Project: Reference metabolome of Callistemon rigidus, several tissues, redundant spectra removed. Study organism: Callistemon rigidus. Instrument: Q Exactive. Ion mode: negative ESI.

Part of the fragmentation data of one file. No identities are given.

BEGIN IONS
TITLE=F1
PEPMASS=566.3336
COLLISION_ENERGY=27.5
61.988 999
217.247 10
485.329 20
507.311 29
END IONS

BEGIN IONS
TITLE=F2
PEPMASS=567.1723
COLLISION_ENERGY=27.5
59.014 450
71.014 435
89.025 469
101.024 353
108.022 413
109.030 651
116.929 398
125.025 764
153.019 999
169.014 664
243.066 636
271.047 422
459.115 487
567.167 513
END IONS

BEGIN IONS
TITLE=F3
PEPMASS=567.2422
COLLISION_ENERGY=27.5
61.988 13
99.926 50
100.934 31
115.921 999
116.922 31
116.929 29
132.923 13
421.312 14
467.318 19
469.331 18
567.242 298
END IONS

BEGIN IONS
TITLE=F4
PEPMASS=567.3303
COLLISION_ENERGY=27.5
61.987 26
61.990 15
69.045 13
69.049 38
96.958 20
135.043 35
179.032 16
421.310 19
439.324 39
441.338 260
442.339 19
485.327 999
486.331 113
567.331 393
END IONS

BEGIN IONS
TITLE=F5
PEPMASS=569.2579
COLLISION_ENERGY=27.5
61.988 113
78.959 28
96.970 33
99.926 350
100.934 24
115.921 999
116.921 29
116.929 53
217.160 23
453.339 51
469.332 75
471.345 59
551.248 37
569.258 900
END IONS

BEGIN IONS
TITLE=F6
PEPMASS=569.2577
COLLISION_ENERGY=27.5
61.988 22
96.960 11
99.926 407
100.926 13
100.934 27
115.921 564
116.921 25
116.929 156
469.333 47
471.341 16
539.247 25
540.253 11
551.246 13
569.258 999
END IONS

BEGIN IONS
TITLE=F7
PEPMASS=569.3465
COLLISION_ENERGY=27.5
61.986 23
61.990 28
68.989 16
68.993 33
80.915 17
80.920 15
115.919 11
409.311 16
487.343 999
488.348 99
569.347 579
END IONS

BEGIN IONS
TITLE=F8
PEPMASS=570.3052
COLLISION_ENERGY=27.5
61.988 539
69.014 23
69.018 17
137.961 6
421.310 8
439.323 33
441.276 10
441.338 215
442.342 28
485.327 360
486.331 72
488.345 9
510.329 11
570.305 999
END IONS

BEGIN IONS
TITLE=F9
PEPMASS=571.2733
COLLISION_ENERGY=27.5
61.988 52
99.009 30
99.926 738
100.926 23
100.934 30
115.921 678
116.921 21
116.929 163
125.097 18
471.350 42
499.326 13
553.264 74
556.252 21
571.274 999
END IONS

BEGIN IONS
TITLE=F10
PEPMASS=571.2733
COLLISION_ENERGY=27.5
61.988 152
69.085 71
99.009 18
99.926 212
100.934 30
115.921 999
116.921 27
116.929 80
453.337 16
471.349 79
473.354 22
487.344 35
489.354 17
571.273 749
END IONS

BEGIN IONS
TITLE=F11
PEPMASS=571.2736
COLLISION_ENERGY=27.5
59.014 83
61.988 57
99.926 920
115.921 438
116.929 611
117.035 72
133.030 57
145.030 184
161.024 82
171.947 46
465.337 82
513.360 91
527.281 125
571.276 999
END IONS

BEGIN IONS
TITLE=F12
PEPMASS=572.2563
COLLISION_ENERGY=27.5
61.988 999
END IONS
